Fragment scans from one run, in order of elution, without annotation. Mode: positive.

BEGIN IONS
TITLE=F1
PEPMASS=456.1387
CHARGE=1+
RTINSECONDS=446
93.0693 2
97.0643 2
107.0855 3
109.0644 2
119.0849 2
123.0801 2
133.1007 2
149.0955 2
161.0957 2
229.1823 8
256.2055 90
270.2211 2
314.2104 16
329.2344 100
361.1645 2
389.1586 2
403.1721 2
403.2194 3
407.1672 3
421.1786 4
421.2268 2
END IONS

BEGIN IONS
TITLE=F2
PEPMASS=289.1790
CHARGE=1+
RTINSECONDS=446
83.0492 9
85.0646 5
93.0697 4
107.0854 4
109.0646 6
119.0853 5
121.1011 6
133.1012 5
135.0803 19
137.0956 5
143.0853 4
145.1010 5
149.0960 100
159.1168 4
161.0960 4
169.1008 4
171.1163 5
173.0956 6
173.1322 4
175.1115 4
177.0906 8
185.1322 6
187.1113 7
189.1273 6
201.1272 6
213.1271 12
215.1068 5
229.1220 6
229.1583 8
231.1376 18
243.1373 7
243.1739 6
253.1586 4
271.1329 6
271.1688 19
289.1793 34
END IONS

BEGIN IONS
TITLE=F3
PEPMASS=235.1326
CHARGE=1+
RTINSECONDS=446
93.0697 11
95.0855 13
105.0699 20
107.0853 17
109.0646 14
119.0853 24
121.1011 12
131.0853 15
133.0645 13
133.1008 21
135.0800 13
143.0853 13
145.1011 15
147.0801 19
147.1167 27
149.0962 17
151.0751 29
157.1011 16
161.0597 14
161.0960 24
161.1321 16
171.1166 23
175.0751 53
175.1115 47
177.0905 16
179.0699 96
189.0911 14
189.1272 45
193.1219 26
199.1119 12
203.0697 20
203.1047 12
207.1372 15
217.1221 64
217.1555 12
235.1321 100
END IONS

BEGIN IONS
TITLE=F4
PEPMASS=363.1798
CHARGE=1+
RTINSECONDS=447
95.0493 17
105.0696 16
107.0854 21
109.0646 22
109.1009 19
119.0853 19
133.1008 19
135.0804 17
143.0855 18
145.1008 20
147.0805 16
149.0959 17
151.0755 16
157.1008 21
159.1161 21
161.0955 18
171.1168 19
173.0955 16
175.1117 20
183.1170 20
187.1117 18
197.1318 19
239.1432 17
243.1374 20
257.1534 28
271.1327 17
271.1686 28
281.1528 24
285.1479 30
299.1634 45
303.1586 16
317.1744 31
327.1580 32
345.1690 57
345.2070 21
363.1787 100
END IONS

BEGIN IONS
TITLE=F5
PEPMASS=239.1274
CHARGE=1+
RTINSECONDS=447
83.0491 5
83.0855 5
93.0697 4
95.0854 5
105.0333 100
105.0696 4
107.0852 7
109.0646 4
109.1011 7
111.0802 5
117.0909 4
119.0854 7
121.1011 4
123.0804 4
123.1166 4
133.1010 10
135.0803 6
137.0598 4
137.0957 7
139.0749 4
147.0801 4
151.0751 4
151.1115 7
153.0907 4
161.0959 12
163.0751 93
165.0910 4
175.1115 5
179.1064 23
181.0858 9
193.1220 8
197.1167 13
207.1015 8
221.1169 10
221.1527 4
239.1257 15
END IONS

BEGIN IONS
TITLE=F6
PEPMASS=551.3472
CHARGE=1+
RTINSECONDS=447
79.0545 1
81.0698 1
83.0490 1
93.0699 3
95.0492 2
95.0854 4
105.0697 4
107.0856 2
109.0648 1
109.1015 1
119.0856 2
121.1008 1
122.0963 1
123.0801 4
131.0858 1
133.1013 2
134.0965 3
135.0806 2
136.1120 1
145.1009 2
149.0962 2
150.0912 1
151.0759 2
152.1068 7
159.1174 1
173.0959 1
175.1126 1
176.1075 1
285.1957 6
303.2059 32
447.3461 1
453.2741 6
471.2850 26
507.3577 2
533.3395 4
551.3483 100
END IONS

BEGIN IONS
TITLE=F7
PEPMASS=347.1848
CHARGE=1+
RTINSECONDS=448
81.0698 11
93.0697 11
95.0854 9
105.0695 11
107.0858 11
119.0853 11
121.1006 10
123.0803 10
131.0855 9
133.1010 10
136.0754 9
143.0847 11
145.1012 11
157.1008 14
159.1169 14
161.0963 10
169.1005 10
171.1167 13
183.1158 10
185.1325 11
194.0445 14
199.1119 11
213.1265 11
227.1065 11
227.1423 12
241.1214 10
241.1582 12
255.1382 15
269.1523 13
283.1685 22
287.1638 12
301.1790 22
311.1631 20
329.1372 12
329.1743 45
347.1838 100
END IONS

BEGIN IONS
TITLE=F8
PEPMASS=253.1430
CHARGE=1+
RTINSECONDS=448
81.0699 25
93.0697 31
95.0854 29
105.0696 36
107.0854 47
109.0646 26
109.1010 23
119.0854 46
121.1010 79
123.0801 30
133.1010 52
135.0803 39
137.0593 35
137.0958 20
147.0804 31
147.1168 64
149.0963 32
151.0753 45
157.1011 25
161.0959 43
161.1323 25
165.0908 30
175.1115 94
179.0703 46
179.1062 35
189.1270 43
193.0855 38
193.1220 68
195.1014 62
203.1063 28
207.1375 89
217.1222 29
221.1170 63
225.1114 41
235.1322 100
253.1424 89
END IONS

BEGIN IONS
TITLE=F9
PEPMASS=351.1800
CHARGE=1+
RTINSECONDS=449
81.0698 33
93.0698 38
95.0854 35
105.0698 30
107.0855 44
109.0646 35
109.1011 33
119.0856 36
121.1012 33
123.0801 38
133.1008 41
135.0802 34
157.1010 40
159.1164 40
161.0954 32
163.0749 35
171.1165 40
173.0961 32
185.1319 30
199.1118 31
203.1063 32
213.1271 37
217.1216 34
227.1431 32
245.1534 35
259.1685 35
269.1530 30
273.1477 47
287.1633 61
305.1737 47
315.1575 45
315.1946 33
319.1533 30
333.1684 96
333.2061 35
351.1785 100
END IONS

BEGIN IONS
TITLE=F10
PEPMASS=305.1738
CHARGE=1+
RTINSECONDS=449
93.0699 11
95.0853 10
107.0854 12
109.0647 13
119.0854 11
121.0646 11
123.0800 11
131.0852 10
133.1012 11
135.0801 10
143.0853 11
145.1009 11
157.1011 17
159.1166 18
161.0957 14
171.1162 14
173.1321 10
181.0857 12
185.0963 10
185.1322 14
189.0909 10
199.1117 12
199.1479 12
201.1272 10
203.1060 12
213.1279 11
227.1427 13
229.1219 10
241.1585 16
245.1158 11
245.1528 20
259.1688 32
269.1531 16
287.1279 14
287.1636 51
305.1738 100
END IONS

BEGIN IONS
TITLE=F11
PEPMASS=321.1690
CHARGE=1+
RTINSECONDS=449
93.0697 17
95.0854 16
105.0697 18
107.0855 18
109.0647 21
109.1010 14
119.0855 21
121.1010 16
123.0804 15
133.1007 19
135.0802 19
145.1011 17
147.0803 15
149.0959 18
157.1008 21
159.1164 17
161.0957 15
171.1169 20
173.0960 20
173.1322 19
175.1116 18
177.0910 15
187.1116 21
201.1273 21
215.1427 19
229.1228 15
229.1583 19
243.1378 27
257.1533 39
261.1482 29
275.1636 32
285.1479 28
289.1429 16
303.1583 62
303.1949 21
321.1684 100
END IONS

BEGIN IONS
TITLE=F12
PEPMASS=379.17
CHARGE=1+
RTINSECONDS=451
81.0700 26
93.0698 29
95.0491 26
95.0854 27
105.0699 28
107.0854 42
109.0647 34
119.0855 34
121.1010 26
131.0853 28
133.1008 32
135.0804 33
147.0803 31
151.0751 30
157.1012 32
159.1168 34
161.0959 31
171.1166 30
173.0956 30
187.1113 26
213.1277 29
241.1220 29
255.1376 31
269.1530 27
301.1424 42
301.1794 26
315.1586 36
315.1947 30
319.1530 27
333.1706 34
343.1570 28
347.1476 31
361.1635 43
361.2005 49
362.2056 33
379.1728 100
END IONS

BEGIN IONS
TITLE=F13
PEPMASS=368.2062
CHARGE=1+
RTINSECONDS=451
107.0853 14
109.0647 12
119.0853 14
121.1008 15
123.0804 12
133.1012 15
145.1009 13
149.0960 12
159.1162 15
171.1162 12
185.1327 14
187.1112 11
213.1267 12
227.1429 18
231.1379 12
241.1578 12
245.1534 26
255.1363 12
259.1339 11
259.1682 19
263.1637 12
269.1531 17
273.1477 23
287.1636 45
291.1580 13
301.1427 14
305.1736 36
309.1678 13
315.1577 33
315.1944 18
319.1531 31
333.1686 72
333.2052 19
351.1425 12
351.1797 100
368.2079 17
END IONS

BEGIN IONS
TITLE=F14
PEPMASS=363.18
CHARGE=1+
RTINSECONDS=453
81.0700 19
93.0696 19
95.0491 19
95.0852 23
105.0698 19
107.0854 27
109.0646 22
109.1011 18
119.0853 22
121.0648 19
121.1009 19
133.1010 21
135.0803 22
143.0855 17
145.1013 20
147.0800 18
157.1011 19
159.1168 19
161.0957 24
171.1167 24
173.0961 23
187.1115 20
197.1319 17
211.1467 18
215.1073 19
225.1280 18
257.1534 23
285.1480 26
299.1635 36
303.1587 24
317.1734 26
327.1584 30
331.1530 18
345.1691 52
346.1721 27
363.1786 100
END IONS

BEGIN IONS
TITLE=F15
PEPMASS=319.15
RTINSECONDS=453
93.0699 14
95.0853 15
105.0700 13
107.0854 13
111.0440 14
119.0855 15
121.0646 16
121.1012 13
131.0856 14
133.1009 16
135.0803 13
145.1008 15
149.0958 12
157.1011 20
159.0805 12
159.1165 15
161.0959 12
171.1164 20
173.0960 13
173.1320 12
185.1319 16
187.1111 12
199.1113 20
213.1269 17
227.1427 13
241.1224 14
245.1532 13
255.1380 19
255.1743 14
259.1320 20
273.1478 24
273.1844 22
283.1685 19
301.1431 28
301.1790 36
319.1527 100
END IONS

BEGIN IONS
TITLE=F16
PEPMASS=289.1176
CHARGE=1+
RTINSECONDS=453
105.0699 2
109.0647 4
119.0854 3
133.1011 2
135.0802 2
143.0854 2
145.1008 3
149.0957 2
151.0752 2
157.1004 2
159.1165 3
161.0964 2
171.1169 2
173.0960 3
175.1240 2
183.1166 3
185.1319 3
186.0546 4
187.1112 3
188.0939 4
201.1275 2
203.1174 4
213.1271 6
214.0723 2
228.0880 2
229.0966 3
229.1218 3
229.1583 3
231.1377 6
243.1132 18
243.1373 2
261.1230 8
271.1073 33
271.1331 3
271.1676 7
289.1172 100
END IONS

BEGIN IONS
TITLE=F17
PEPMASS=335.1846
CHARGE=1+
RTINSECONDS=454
93.0698 20
105.0695 22
107.0853 31
109.0647 27
119.0854 41
121.1009 21
123.0800 21
133.1010 27
145.1008 30
147.0802 22
149.0960 21
151.0751 21
157.1011 26
159.1166 28
161.0956 25
171.1163 31
173.0954 25
173.1324 21
183.1167 22
185.1318 21
187.1116 23
215.1064 23
229.1225 24
243.1379 33
257.1532 30
261.1469 20
271.1686 47
275.1643 20
289.1790 33
299.1634 38
299.1997 22
303.1589 30
317.1369 25
317.1741 81
317.2113 25
335.1840 100
END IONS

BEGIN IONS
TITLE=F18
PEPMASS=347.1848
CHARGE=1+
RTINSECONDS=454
81.0699 14
93.0697 13
95.0853 13
105.0696 12
107.0854 17
109.0648 12
109.1011 12
119.0853 17
121.0646 12
121.1011 15
131.0855 12
133.1008 13
135.0803 14
145.1008 18
157.1009 17
159.1166 17
161.0959 15
169.1010 13
171.1163 13
173.0959 14
183.1171 14
185.0956 11
199.1127 14
227.1071 12
241.1582 15
255.1374 14
269.1170 11
269.1529 22
283.1684 34
287.1637 22
301.1428 16
301.1790 30
311.1631 25
329.1374 14
329.1742 50
347.1840 100
END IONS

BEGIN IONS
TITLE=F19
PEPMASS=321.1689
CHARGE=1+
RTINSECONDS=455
95.0853 15
107.0854 19
109.0647 17
109.1011 15
119.0853 21
121.1010 12
123.0801 13
131.0854 13
133.1009 16
143.0855 12
145.1008 17
147.0802 13
149.0957 13
151.0754 14
157.1010 16
159.1163 17
161.0956 14
171.1167 15
173.0960 17
173.1319 18
177.0910 12
187.1117 13
201.0907 13
201.1272 15
215.1075 12
215.1429 19
229.1219 13
243.1377 26
257.1533 26
261.1481 23
275.1640 26
285.1480 21
289.1429 13
303.1584 47
303.1950 22
321.1680 100
END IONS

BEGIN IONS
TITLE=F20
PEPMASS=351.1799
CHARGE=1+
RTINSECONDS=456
81.0701 28
93.0698 47
95.0854 50
105.0697 39
107.0853 38
109.0646 37
109.1010 28
119.0854 42
121.1011 28
123.0804 33
133.1009 39
135.0801 29
145.1008 43
147.0803 29
149.0961 36
157.1010 41
159.1165 33
161.0957 31
171.1167 35
175.1116 34
189.1270 35
231.1381 35
245.1537 33
259.1318 31
259.1686 33
269.1531 36
273.1480 46
287.1637 54
291.1582 30
305.1738 33
315.1582 52
315.1947 32
319.1531 33
333.1688 79
333.2059 34
351.1789 100
END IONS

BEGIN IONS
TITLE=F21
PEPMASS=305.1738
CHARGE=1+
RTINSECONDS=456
81.0699 12
93.0697 13
95.0854 14
107.0854 16
109.0647 15
119.0855 18
133.1014 13
143.0855 12
145.1009 18
151.0754 14
157.1011 23
159.1165 17
161.0957 16
171.1166 20
173.1322 12
175.1117 12
185.1318 16
187.1113 18
189.0908 15
189.1270 13
199.1118 15
199.1480 15
201.1270 14
205.1223 13
227.1068 12
227.1427 16
231.1371 13
241.1583 18
245.1157 13
245.1533 29
259.1326 15
259.1681 29
269.1529 17
287.1280 13
287.1635 65
305.1735 100
END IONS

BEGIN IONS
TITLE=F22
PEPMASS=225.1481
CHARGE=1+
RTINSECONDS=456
81.0699 17
83.0491 27
93.0697 16
95.0490 13
95.0854 29
99.0439 25
105.0698 26
107.0854 93
109.0647 22
109.1012 30
119.0854 40
121.1010 74
123.0801 40
123.1166 18
125.0960 29
133.1008 16
135.1168 13
137.0959 20
147.0802 22
147.1166 45
149.0959 87
151.0752 26
161.0959 13
161.1323 34
163.1114 12
165.0908 52
165.1272 37
167.1064 12
171.1166 12
179.1066 22
179.1431 29
189.1271 52
193.0856 15
207.1015 28
207.1377 100
225.1474 50
END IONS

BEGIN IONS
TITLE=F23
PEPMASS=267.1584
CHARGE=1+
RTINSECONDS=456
93.0698 30
95.0855 30
97.0646 32
105.0697 28
107.0854 28
109.0646 22
119.0853 44
121.1008 25
123.0802 22
133.1008 37
137.0956 22
145.1011 22
147.0802 29
147.1167 28
149.0963 21
151.1116 23
161.0959 45
161.1320 21
165.0907 26
171.1163 22
175.0749 24
175.1113 40
189.0907 37
189.1270 46
193.0853 30
193.1222 39
203.1061 27
203.1425 23
207.1007 43
207.1376 87
217.1220 44
221.1529 31
231.1376 26
235.1322 92
249.1475 65
267.1584 100
END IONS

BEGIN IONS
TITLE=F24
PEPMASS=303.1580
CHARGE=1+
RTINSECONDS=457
95.0853 13
105.0696 13
107.0856 14
109.0646 13
119.0854 13
131.0853 14
133.1008 15
143.0854 14
145.1009 19
151.0751 18
157.1009 19
159.0803 13
159.1169 12
171.1169 18
173.0958 15
175.1114 13
177.0541 14
183.1163 15
185.1316 13
187.1118 14
197.1320 18
201.1272 20
211.1118 13
211.1485 12
215.1432 16
219.1012 16
225.1275 16
239.1430 14
243.1370 38
254.1103 16
257.1533 31
261.1481 12
267.1389 14
285.1478 40
285.1840 24
303.1578 100
END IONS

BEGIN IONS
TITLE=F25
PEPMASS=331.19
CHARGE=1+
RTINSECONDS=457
81.0700 7
93.0698 7
95.0489 6
95.0854 16
105.0699 7
107.0854 7
109.0648 6
119.0852 10
121.0644 5
121.1010 7
131.0852 6
133.1011 6
135.0803 5
145.1010 7
147.0800 6
149.0958 5
157.1011 12
161.0958 7
171.1166 9
173.0955 6
177.0890 8
183.1165 6
187.1117 5
211.1122 5
225.1282 6
229.1215 5
253.1585 6
257.1169 6
271.1329 6
271.1683 7
285.1482 6
285.1837 8
295.1699 7
313.1433 8
313.1791 19
331.1884 100
END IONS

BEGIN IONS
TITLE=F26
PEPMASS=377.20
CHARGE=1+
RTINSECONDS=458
81.0699 64
93.0696 57
95.0491 44
95.0852 51
105.0700 46
107.0856 56
109.0646 43
119.0854 53
121.1012 61
123.0804 40
131.0856 43
133.1012 56
135.0803 48
145.1014 54
149.0960 42
157.1012 60
159.0799 41
159.1165 39
161.0957 49
171.1166 51
173.0963 38
197.1330 42
201.1275 38
211.1477 38
213.1265 41
215.1059 46
271.1325 38
271.1681 44
285.1838 38
299.1631 57
313.1790 72
317.1737 43
331.1899 53
341.1746 66
345.1709 38
359.1845 100
END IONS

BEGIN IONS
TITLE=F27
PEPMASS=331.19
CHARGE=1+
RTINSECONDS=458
81.0700 8
93.0698 9
95.0488 7
95.0854 17
105.0699 8
107.0853 9
109.0647 8
109.1012 7
119.0853 10
121.0647 8
121.1009 10
131.0854 7
133.1007 8
145.1011 8
149.0956 8
157.1007 11
159.1166 11
171.1167 9
173.0961 7
175.1111 7
177.0895 10
183.1161 9
185.1326 7
187.1114 8
201.1276 7
211.1116 10
225.1268 7
267.1743 10
271.1325 8
271.1669 10
285.1481 7
285.1844 13
295.1689 10
313.1422 11
313.1790 28
331.1888 100
END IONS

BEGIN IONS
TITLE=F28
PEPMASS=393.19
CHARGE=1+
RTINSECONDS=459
81.0699 60
93.0697 68
95.0492 80
95.0853 58
105.0698 71
107.0854 100
109.0646 85
109.1011 70
119.0854 87
121.0646 66
123.0802 56
131.0858 65
133.1013 67
135.0803 56
143.0852 56
145.1008 90
149.0954 65
151.0755 56
157.1006 84
159.1167 91
161.0961 60
171.1169 65
173.0956 79
175.1117 77
187.1116 58
199.1114 64
201.0906 56
209.1326 58
315.1587 96
329.1739 72
347.1851 76
357.1712 71
357.2062 76
361.1649 70
375.1774 90
375.2171 60
END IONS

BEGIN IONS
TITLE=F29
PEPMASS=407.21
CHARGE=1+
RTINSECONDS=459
81.0699 29
83.0492 27
85.0648 27
93.0697 37
95.0491 44
95.0854 35
107.0854 32
109.0648 40
119.0855 38
121.0647 28
121.1011 34
131.0850 33
133.1010 43
135.0801 33
143.0853 27
145.1013 32
149.0956 37
157.1017 35
159.0805 33
159.1167 28
161.0961 31
171.1163 39
177.0913 27
197.1328 30
199.1117 27
229.1223 30
297.1832 29
311.1638 34
325.1796 33
329.1743 30
335.1821 27
343.1891 38
371.1845 45
375.1803 28
389.1946 48
407.2065 100
END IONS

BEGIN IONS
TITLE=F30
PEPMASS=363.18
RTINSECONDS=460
81.0699 16
83.0491 17
93.0698 20
95.0855 19
105.0696 17
107.0854 20
109.0646 20
109.1011 16
119.0855 27
121.1013 19
123.0800 18
133.1009 22
135.0800 17
145.1010 18
147.0798 16
157.1010 23
159.1164 26
161.0957 20
171.1164 23
173.0962 17
187.1109 17
197.1321 17
215.1061 19
229.1222 16
257.1530 21
267.1373 16
271.1690 22
281.1528 20
285.1482 25
299.1635 45
303.1580 21
317.1741 25
327.1581 33
345.1687 67
345.2060 23
363.1783 100
END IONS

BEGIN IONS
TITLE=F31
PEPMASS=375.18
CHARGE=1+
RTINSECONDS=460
93.0698 14
95.0489 13
95.0854 10
107.0855 13
109.0646 16
119.0854 14
121.1012 12
123.0805 12
133.1008 13
135.0800 10
145.1013 18
149.0959 11
151.0753 10
157.1009 13
159.1165 14
161.0957 12
169.1011 10
171.1171 13
173.0963 11
183.1164 10
187.1117 13
213.1274 10
215.1066 12
229.1220 11
255.1373 10
269.1520 10
283.1690 11
311.1632 14
311.1999 10
329.1739 12
339.1584 10
343.1526 10
357.1676 25
357.2059 19
357.2602 11
375.1779 100
END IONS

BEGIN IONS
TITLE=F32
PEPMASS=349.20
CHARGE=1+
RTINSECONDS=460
81.0699 26
93.0698 22
95.0855 24
105.0698 26
107.0853 31
109.0646 27
119.0854 31
121.1010 24
123.0801 27
133.1012 26
135.0803 24
145.1012 29
151.0751 22
157.1011 28
159.1164 31
161.0961 24
171.1169 27
173.0963 25
173.1325 23
197.1318 23
201.1273 26
229.1218 26
243.1378 30
253.1223 23
257.1526 26
271.1330 31
271.1665 30
285.1481 41
285.1841 38
303.1585 35
303.1948 26
313.1421 23
313.1786 48
331.1526 48
331.1896 72
349.2005 100
END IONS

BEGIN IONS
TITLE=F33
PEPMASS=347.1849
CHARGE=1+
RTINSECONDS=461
81.0699 12
83.0491 12
84.0806 13
93.0696 16
95.0489 12
95.0852 14
105.0698 12
107.0854 17
109.1008 12
119.0853 18
121.1012 13
133.1013 11
135.0803 15
145.1009 14
147.0803 11
149.0957 12
157.1011 18
159.1166 14
161.0957 12
169.0998 11
171.1165 15
197.1322 11
199.1106 12
227.1066 12
227.1425 13
241.1582 14
255.1370 13
269.1528 20
283.1686 27
287.1634 14
301.1783 27
311.1635 21
315.1590 13
329.1370 11
329.1740 54
347.1839 100
END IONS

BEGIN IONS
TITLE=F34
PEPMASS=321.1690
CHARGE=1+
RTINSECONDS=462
93.0697 16
95.0853 17
107.0853 22
109.0647 18
109.1009 15
119.0853 21
131.0851 16
133.1009 20
135.0804 17
145.1008 20
147.1165 15
149.0960 15
157.1007 20
159.0803 17
159.1164 25
161.0959 18
171.1167 18
173.0958 17
173.1323 16
177.0905 14
197.1324 16
201.0906 15
201.1273 19
203.1062 15
215.1069 15
215.1429 18
243.1375 23
257.1533 34
261.1476 28
275.1636 37
285.1478 32
285.1837 16
289.1436 18
303.1581 61
303.1936 19
321.1678 100
END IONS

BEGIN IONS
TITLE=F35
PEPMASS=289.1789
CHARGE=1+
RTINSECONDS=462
105.0697 13
107.0854 18
109.0646 21
119.0854 20
121.1013 16
131.0856 13
133.1011 20
135.0804 13
145.1011 24
149.0959 15
151.0749 14
157.1012 19
159.1166 22
161.0958 13
169.1007 15
171.1165 19
173.0960 21
183.1165 17
185.1318 13
187.1115 29
197.1321 13
201.1266 17
211.1477 14
213.1270 24
215.1065 15
225.1279 13
229.1207 20
229.1576 26
231.1373 21
243.1372 16
243.1739 20
253.1582 21
257.1292 17
271.1330 21
271.1690 64
289.1793 100
END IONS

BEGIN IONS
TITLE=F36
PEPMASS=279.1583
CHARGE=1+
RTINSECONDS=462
81.0699 16
93.0697 17
95.0854 21
107.0855 20
109.1012 16
119.0855 27
121.1011 21
131.0853 22
133.1007 23
135.0799 20
145.1010 33
149.0230 29
149.0958 17
159.0805 25
159.1162 26
161.0959 18
163.0754 16
163.1116 25
173.0958 27
173.1322 32
175.1115 20
177.0909 26
187.1115 23
191.1068 17
201.1269 29
205.1218 25
215.1425 23
219.1019 30
219.1376 43
229.1221 18
233.1163 18
233.1531 49
243.1375 26
247.1327 31
261.1479 100
279.1582 100
END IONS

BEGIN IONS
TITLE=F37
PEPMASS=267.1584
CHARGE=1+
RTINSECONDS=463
81.0699 5
83.0491 8
93.0697 13
95.0490 5
95.0853 13
97.0646 29
105.0696 6
107.0854 7
109.0646 8
111.0802 9
119.0853 8
121.1011 7
123.0802 15
129.0908 10
133.1010 8
137.0960 6
139.0750 13
147.1165 6
151.0751 16
151.1115 14
161.0957 7
161.1324 6
165.0907 14
171.1165 6
175.1114 8
189.1271 21
193.1220 31
199.1112 8
207.1012 6
207.1376 100
217.1220 42
221.1525 7
231.1376 6
235.1325 96
249.1478 12
267.1583 85
END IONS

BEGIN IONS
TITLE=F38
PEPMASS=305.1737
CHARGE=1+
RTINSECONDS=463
107.0854 17
109.0647 13
119.0853 11
133.1011 13
135.0802 15
143.0855 10
145.1009 17
147.0802 11
149.0963 11
151.0750 12
157.1009 17
159.1166 17
161.0960 14
163.0753 24
171.1165 16
185.0961 12
185.1326 13
187.1114 12
189.0907 10
189.1268 12
199.1122 13
199.1478 13
201.1269 13
203.1063 10
205.1220 20
227.1431 18
229.1220 12
241.1580 15
245.1160 17
245.1534 27
247.1325 11
259.1315 12
259.1677 22
269.1527 14
287.1635 48
305.1736 100
END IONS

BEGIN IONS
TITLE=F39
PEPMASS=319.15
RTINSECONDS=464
81.0699 25
93.0696 23
95.0854 19
105.0697 21
107.0853 25
109.0647 19
109.1011 20
119.0853 24
121.1011 21
123.0804 17
131.0852 17
133.1012 20
145.1009 28
157.1010 32
159.1169 17
161.0961 20
163.1118 17
171.1168 27
173.0961 18
173.1325 18
185.1317 19
187.1115 17
213.1271 26
227.1426 25
231.1380 17
241.1220 18
245.1531 18
255.1737 17
259.1320 25
259.1677 18
273.1482 25
273.1841 27
283.1682 21
301.1428 42
301.1786 46
319.1530 100
END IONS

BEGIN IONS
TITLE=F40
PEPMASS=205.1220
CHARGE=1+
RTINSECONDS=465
81.0697 1
85.0284 18
91.0539 2
93.0697 4
105.0696 3
107.0853 5
109.0646 2
117.0697 2
119.0854 8
121.0645 2
121.1010 7
123.0802 1
131.0852 3
133.1005 2
135.0800 2
135.1166 2
143.0854 1
145.0643 2
145.1010 10
147.0800 4
149.0596 2
149.0960 1
157.1010 1
159.0804 3
159.1167 6
161.0954 2
163.0747 2
163.1115 11
164.0827 1
173.0961 1
175.1115 2
177.0900 2
177.1269 3
187.0754 1
187.1114 5
205.1220 100
END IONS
